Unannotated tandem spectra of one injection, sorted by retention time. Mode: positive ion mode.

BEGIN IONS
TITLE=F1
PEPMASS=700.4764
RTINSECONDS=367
184.070 8
197.195 6
268.115 7
268.262 66
286.274 100
287.279 18
288.290 24
437.191 18
438.192 17
484.822 8
END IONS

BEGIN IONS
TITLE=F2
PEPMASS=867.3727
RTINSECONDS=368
159.095 6
348.224 7
437.194 16
438.184 12
453.167 100
454.169 38
455.172 10
455.398 7
498.966 6
788.766 7
END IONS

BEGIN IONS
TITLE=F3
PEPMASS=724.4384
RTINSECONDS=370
143.119 5
303.232 6
313.320 13
314.328 8
335.217 5
393.442 6
415.204 6
437.194 100
438.198 25
439.205 5
END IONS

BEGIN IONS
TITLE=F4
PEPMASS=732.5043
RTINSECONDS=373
119.085 6
142.936 6
281.139 6
300.293 18
316.319 36
317.326 11
318.301 100
319.303 27
437.194 29
438.195 15
END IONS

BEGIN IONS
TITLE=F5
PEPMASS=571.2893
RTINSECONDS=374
98.985 24
173.020 26
237.219 15
274.948 14
311.257 100
312.258 38
317.065 18
378.161 16
437.194 18
438.196 25
END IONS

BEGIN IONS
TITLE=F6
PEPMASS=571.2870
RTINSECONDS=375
121.102 8
149.126 12
155.014 15
219.217 10
243.033 8
297.153 8
311.258 100
312.263 51
335.077 9
399.274 9
END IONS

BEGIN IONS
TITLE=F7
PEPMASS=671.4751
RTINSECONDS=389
300.284 12
316.320 10
317.323 10
339.249 17
355.216 34
373.225 100
374.232 25
391.235 29
651.446 10
671.480 27
END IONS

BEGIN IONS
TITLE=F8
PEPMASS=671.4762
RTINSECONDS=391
316.320 26
339.249 39
355.218 54
356.211 17
371.198 16
373.224 100
374.228 47
375.233 16
391.233 21
671.473 42
END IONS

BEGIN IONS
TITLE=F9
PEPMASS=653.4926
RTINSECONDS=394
234.266 8
282.276 12
300.227 8
335.221 14
337.235 100
338.234 49
338.298 20
339.248 13
339.309 10
340.252 10
END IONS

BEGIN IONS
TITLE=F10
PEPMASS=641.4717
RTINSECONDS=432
184.074 18
293.205 12
321.239 15
339.229 9
342.214 11
343.220 100
344.222 26
345.202 7
345.238 10
373.233 9
END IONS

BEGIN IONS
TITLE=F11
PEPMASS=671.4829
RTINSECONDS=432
317.295 7
321.241 100
321.290 7
322.245 16
323.246 11
327.159 5
371.164 6
373.236 58
374.245 8
375.245 6
END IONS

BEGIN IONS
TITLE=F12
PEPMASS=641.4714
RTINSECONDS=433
184.069 6
293.207 10
307.272 7
321.240 11
322.248 5
341.210 6
343.222 100
344.224 32
345.231 10
373.241 6
END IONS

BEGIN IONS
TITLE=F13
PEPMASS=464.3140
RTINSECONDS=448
107.030 78
107.088 78
140.063 76
160.044 77
172.068 89
230.222 100
291.074 82
343.294 77
369.196 100
435.757 77
END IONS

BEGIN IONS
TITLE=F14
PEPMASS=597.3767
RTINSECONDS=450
149.022 4
301.141 35
302.144 11
317.206 5
319.225 100
320.228 19
321.202 7
321.234 7
595.382 51
597.380 4
END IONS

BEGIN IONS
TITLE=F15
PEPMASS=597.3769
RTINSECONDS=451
301.141 36
302.143 6
317.115 5
317.208 12
319.162 4
319.224 100
320.227 21
321.236 6
595.381 49
597.385 11
END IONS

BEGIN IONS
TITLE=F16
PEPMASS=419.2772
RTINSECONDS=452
121.066 9
179.149 9
184.071 8
243.967 8
246.264 8
288.239 9
293.134 12
357.248 10
365.315 9
419.277 100
END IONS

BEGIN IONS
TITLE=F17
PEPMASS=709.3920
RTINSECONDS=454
83.050 9
184.073 24
291.123 32
292.126 7
313.106 9
319.224 100
320.230 23
321.236 11
395.239 6
413.155 11
END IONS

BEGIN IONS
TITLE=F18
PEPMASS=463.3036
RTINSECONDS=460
140.072 22
156.083 17
197.041 17
239.150 18
267.858 17
270.257 26
294.314 81
295.321 24
312.326 20
463.304 100
END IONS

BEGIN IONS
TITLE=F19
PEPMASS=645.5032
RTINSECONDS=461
184.069 17
323.254 12
343.219 48
344.254 12
345.238 100
346.239 21
347.216 16
347.252 17
348.262 12
349.233 12
END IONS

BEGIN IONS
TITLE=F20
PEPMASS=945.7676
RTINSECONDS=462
342.242 6
343.223 21
344.223 10
345.236 100
345.322 6
346.242 18
347.235 5
640.484 6
641.492 5
642.922 5
END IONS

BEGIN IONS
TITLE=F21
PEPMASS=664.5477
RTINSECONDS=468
184.074 8
321.240 65
322.242 24
333.234 7
366.248 8
366.298 100
367.300 26
368.302 6
493.400 6
520.523 8
END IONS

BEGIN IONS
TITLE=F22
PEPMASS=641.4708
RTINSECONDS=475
89.058 8
119.085 33
310.856 9
321.237 42
340.254 8
341.204 12
343.220 100
345.240 44
346.245 13
347.253 13
END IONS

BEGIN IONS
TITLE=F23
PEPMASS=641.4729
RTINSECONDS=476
103.040 10
119.087 20
207.116 10
321.239 40
343.220 100
344.225 25
345.238 13
347.257 18
497.392 17
639.405 12
END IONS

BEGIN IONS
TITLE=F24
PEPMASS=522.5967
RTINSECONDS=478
89.060 19
101.979 13
118.084 14
119.093 13
124.996 17
155.066 15
222.889 15
321.239 13
335.301 13
522.594 100
END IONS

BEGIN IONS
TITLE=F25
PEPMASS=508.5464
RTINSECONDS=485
123.059 15
171.133 15
184.071 30
256.268 21
291.288 19
306.146 15
323.125 15
369.337 33
373.345 15
508.545 100
END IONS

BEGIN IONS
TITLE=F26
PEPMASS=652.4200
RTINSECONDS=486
109.099 18
125.095 17
171.100 19
184.071 30
259.169 23
305.248 15
321.238 15
469.418 16
511.397 100
512.402 37
END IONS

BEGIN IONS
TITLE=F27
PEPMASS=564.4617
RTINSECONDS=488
184.070 19
219.177 23
265.142 24
270.278 43
270.312 18
271.279 29
288.290 21
319.217 27
321.206 26
564.462 100
END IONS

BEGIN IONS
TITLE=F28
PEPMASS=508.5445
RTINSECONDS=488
149.032 12
165.105 12
179.082 12
195.132 13
295.295 14
338.339 12
369.273 12
369.336 61
370.336 14
508.545 100
END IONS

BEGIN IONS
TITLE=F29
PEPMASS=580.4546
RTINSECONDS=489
96.924 15
163.152 14
184.077 21
270.277 100
270.314 30
271.282 35
301.146 17
337.200 24
562.430 17
580.449 26
END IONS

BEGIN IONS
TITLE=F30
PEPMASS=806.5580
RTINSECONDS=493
146.980 6
147.123 6
184.073 100
185.075 15
287.150 6
449.262 8
623.542 9
747.499 7
804.570 7
806.546 14
END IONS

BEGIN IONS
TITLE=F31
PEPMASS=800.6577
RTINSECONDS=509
184.072 100
185.072 7
264.274 23
265.272 10
356.341 6
371.270 7
590.577 7
602.581 13
603.591 10
782.647 9
END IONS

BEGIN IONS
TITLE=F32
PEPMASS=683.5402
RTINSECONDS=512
305.244 4
349.269 5
350.272 4
351.252 37
352.253 10
353.266 100
354.270 20
355.274 5
357.194 3
373.236 3
END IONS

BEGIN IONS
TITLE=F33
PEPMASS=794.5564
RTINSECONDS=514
184.073 47
535.435 100
536.442 33
617.512 94
618.518 58
635.523 54
636.528 25
653.546 42
654.551 36
758.531 32
END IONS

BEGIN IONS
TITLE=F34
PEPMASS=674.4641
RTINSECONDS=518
184.074 53
267.123 75
323.186 100
379.252 15
415.174 29
416.177 15
433.186 44
471.236 27
489.249 34
527.300 38
END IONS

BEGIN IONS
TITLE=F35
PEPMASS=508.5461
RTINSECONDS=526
83.087 6
139.074 5
164.090 6
177.167 6
256.263 9
284.302 6
303.336 5
341.353 6
493.560 6
508.547 100
END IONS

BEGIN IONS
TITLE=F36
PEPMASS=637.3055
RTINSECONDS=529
83.047 22
283.266 20
337.023 28
393.085 46
525.176 42
526.184 25
581.241 100
582.246 67
583.260 32
637.303 43
END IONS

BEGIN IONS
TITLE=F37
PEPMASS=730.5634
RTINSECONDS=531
89.058 8
133.083 11
155.183 6
177.114 8
184.073 100
185.074 19
255.281 6
598.900 6
713.540 7
730.556 11
END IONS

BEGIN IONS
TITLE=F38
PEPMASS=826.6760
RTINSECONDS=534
184.073 100
185.078 14
264.268 30
305.981 10
560.495 12
628.601 13
629.609 9
647.613 11
808.679 13
823.647 12
END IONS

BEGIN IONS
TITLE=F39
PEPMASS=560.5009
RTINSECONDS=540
83.085 5
204.076 7
209.030 6
298.307 7
397.363 6
423.388 6
499.325 8
517.328 21
518.333 8
560.501 100
END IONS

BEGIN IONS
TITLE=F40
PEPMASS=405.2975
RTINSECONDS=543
105.071 55
123.118 51
183.081 51
184.072 100
250.172 52
264.266 71
313.265 47
360.404 53
362.290 70
403.321 84
END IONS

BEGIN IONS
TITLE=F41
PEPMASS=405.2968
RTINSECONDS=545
95.084 59
121.036 62
125.080 53
138.113 54
158.061 53
182.083 100
232.118 57
250.175 84
264.267 71
332.255 63
END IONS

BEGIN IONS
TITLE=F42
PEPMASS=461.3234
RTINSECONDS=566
98.104 15
105.071 19
169.054 18
185.074 15
193.115 15
214.101 15
245.188 14
282.206 15
426.947 17
461.322 100
END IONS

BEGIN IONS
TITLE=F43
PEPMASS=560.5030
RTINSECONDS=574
128.086 12
163.096 12
281.166 12
285.304 13
348.289 17
351.262 12
374.333 12
517.388 14
557.382 14
560.503 100
END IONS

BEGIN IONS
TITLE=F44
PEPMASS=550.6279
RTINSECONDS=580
120.080 16
219.210 16
268.222 15
368.098 16
378.254 18
411.384 25
508.545 23
511.561 17
548.401 22
550.627 100
END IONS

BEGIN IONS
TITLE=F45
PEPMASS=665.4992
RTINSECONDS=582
213.108 17
307.177 17
311.038 17
332.258 17
337.274 21
339.171 18
371.335 17
495.272 25
523.427 17
665.496 100
END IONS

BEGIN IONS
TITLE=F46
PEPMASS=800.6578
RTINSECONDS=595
146.981 9
184.074 100
264.270 14
265.275 14
602.587 23
603.595 13
620.599 11
621.487 14
621.605 7
745.473 9
END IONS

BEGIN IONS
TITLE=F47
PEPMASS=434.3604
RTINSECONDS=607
153.092 14
172.126 14
177.159 12
328.371 13
365.330 12
392.314 30
393.315 19
432.188 26
432.353 19
434.362 100
END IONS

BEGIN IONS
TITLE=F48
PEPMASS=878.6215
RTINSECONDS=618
184.073 55
255.235 19
264.270 41
305.984 50
506.494 28
518.492 38
519.494 41
520.499 20
536.503 100
537.503 44
END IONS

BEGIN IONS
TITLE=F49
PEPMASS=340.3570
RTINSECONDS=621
89.078 13
107.086 13
111.119 11
121.115 13
135.127 12
198.103 12
212.119 13
265.252 12
338.344 17
340.357 100
END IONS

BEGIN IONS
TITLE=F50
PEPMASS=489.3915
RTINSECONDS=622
85.064 73
95.084 57
151.153 57
236.982 65
270.311 56
298.261 56
326.299 61
487.356 100
487.468 84
489.395 84
END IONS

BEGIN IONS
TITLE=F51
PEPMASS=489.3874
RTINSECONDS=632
113.092 86
137.129 77
167.080 69
239.889 73
270.333 69
291.244 69
445.311 76
473.401 79
487.372 100
487.411 84
END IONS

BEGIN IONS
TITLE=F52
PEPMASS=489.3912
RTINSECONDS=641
87.041 42
109.072 41
130.966 47
219.175 100
242.246 41
243.219 41
273.154 46
300.241 43
315.185 44
325.039 43
END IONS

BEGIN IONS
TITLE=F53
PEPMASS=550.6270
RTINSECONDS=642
102.073 5
185.136 5
249.142 5
264.265 6
270.275 11
278.267 5
298.346 6
487.377 5
534.548 7
550.626 100
END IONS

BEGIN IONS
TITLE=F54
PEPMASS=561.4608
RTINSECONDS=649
110.069 22
165.110 21
282.282 43
405.328 35
416.359 22
519.424 37
520.419 33
559.368 43
559.474 29
561.463 100
END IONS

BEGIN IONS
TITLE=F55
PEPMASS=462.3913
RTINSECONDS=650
137.094 56
174.147 57
177.095 59
282.327 53
394.357 67
417.301 50
417.333 67
420.342 99
459.389 74
462.390 100
END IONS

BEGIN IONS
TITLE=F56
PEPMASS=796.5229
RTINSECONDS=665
119.089 22
146.980 18
162.957 60
184.072 100
184.137 16
492.838 16
722.472 25
737.451 36
780.542 15
796.525 26
END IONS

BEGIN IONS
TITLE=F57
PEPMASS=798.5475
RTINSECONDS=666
127.040 17
146.982 22
162.956 18
184.073 100
655.565 33
737.464 16
739.467 30
740.475 20
796.521 30
798.555 22
END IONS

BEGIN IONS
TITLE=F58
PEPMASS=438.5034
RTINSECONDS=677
115.855 6
118.968 6
149.095 5
159.085 7
161.130 5
207.117 5
214.247 10
333.201 5
436.235 5
438.504 100
END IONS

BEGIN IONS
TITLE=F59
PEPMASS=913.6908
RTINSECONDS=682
135.118 35
151.113 16
441.360 13
597.481 16
598.509 17
721.492 14
780.563 31
782.568 14
911.655 27
913.681 100
END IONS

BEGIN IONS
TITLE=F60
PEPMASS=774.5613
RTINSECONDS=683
107.086 9
146.983 13
184.074 100
312.301 9
332.294 8
494.577 12
629.539 17
724.489 11
758.575 8
774.570 8
END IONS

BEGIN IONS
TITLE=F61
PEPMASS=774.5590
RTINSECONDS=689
97.103 12
146.982 32
149.139 12
184.073 100
196.138 10
251.261 10
341.308 19
343.308 12
630.553 12
774.564 18
END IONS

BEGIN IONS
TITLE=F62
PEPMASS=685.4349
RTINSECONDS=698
124.086 11
161.137 14
169.194 9
181.163 11
227.189 9
286.008 10
429.099 13
535.524 10
683.422 13
685.435 100
END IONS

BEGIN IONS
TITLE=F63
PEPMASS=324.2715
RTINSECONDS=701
77.037 11
99.013 11
100.021 17
106.064 10
112.022 18
122.103 10
186.215 10
233.184 10
288.165 14
324.274 100
END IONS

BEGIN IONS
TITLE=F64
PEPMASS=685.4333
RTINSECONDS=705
355.059 2
429.084 2
496.261 2
497.264 2
552.335 3
554.344 2
609.389 2
664.453 3
683.423 2
685.434 100
END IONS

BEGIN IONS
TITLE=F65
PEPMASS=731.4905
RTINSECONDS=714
184.073 83
185.076 5
591.539 4
607.389 4
685.440 6
686.440 88
687.442 100
687.543 5
688.445 28
729.463 5
END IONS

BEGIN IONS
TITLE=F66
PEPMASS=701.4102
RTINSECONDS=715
184.074 52
263.126 9
394.362 10
408.320 10
495.259 9
515.449 11
551.320 21
607.386 26
699.558 12
701.411 100
END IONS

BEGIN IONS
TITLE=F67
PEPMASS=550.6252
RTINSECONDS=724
111.116 7
122.060 8
183.140 7
283.273 8
311.339 8
492.547 9
493.539 9
510.549 7
534.566 8
550.628 100
END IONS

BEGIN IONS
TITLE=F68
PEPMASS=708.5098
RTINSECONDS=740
101.070 72
184.073 46
495.262 80
551.327 90
607.391 100
608.392 31
663.448 97
664.445 29
664.507 35
665.456 35
END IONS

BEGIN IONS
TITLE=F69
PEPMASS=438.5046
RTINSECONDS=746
109.101 17
147.070 14
162.146 15
208.220 18
214.256 23
214.949 14
244.116 17
247.091 15
436.390 29
438.501 100
END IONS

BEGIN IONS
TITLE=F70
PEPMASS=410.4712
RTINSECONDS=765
101.068 13
121.108 13
137.134 14
183.025 13
197.190 14
204.089 15
254.204 14
309.292 16
334.807 14
410.472 100
END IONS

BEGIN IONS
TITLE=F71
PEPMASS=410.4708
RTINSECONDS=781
116.056 15
117.860 14
124.097 16
127.093 15
147.118 17
167.168 16
187.108 15
212.235 16
214.251 15
410.474 100
END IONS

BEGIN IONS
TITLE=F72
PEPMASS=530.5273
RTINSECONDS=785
102.068 21
106.081 15
117.059 17
197.134 16
313.121 21
323.258 15
483.305 16
485.366 14
528.539 16
530.531 100
END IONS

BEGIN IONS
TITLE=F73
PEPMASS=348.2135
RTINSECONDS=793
83.057 14
135.113 17
148.085 28
170.051 15
189.113 18
190.101 24
191.125 15
230.139 100
231.124 19
248.148 39
END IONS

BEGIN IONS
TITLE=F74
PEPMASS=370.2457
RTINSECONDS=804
98.978 9
107.055 10
124.087 100
125.089 24
137.131 10
147.101 9
168.982 9
241.962 10
256.159 8
324.339 12
END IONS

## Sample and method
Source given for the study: Homo sapiens
Acquired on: maXis
This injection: material: fermented food; food sample: FF10
Project: CF Sputum vs. Food
Tags: sputum
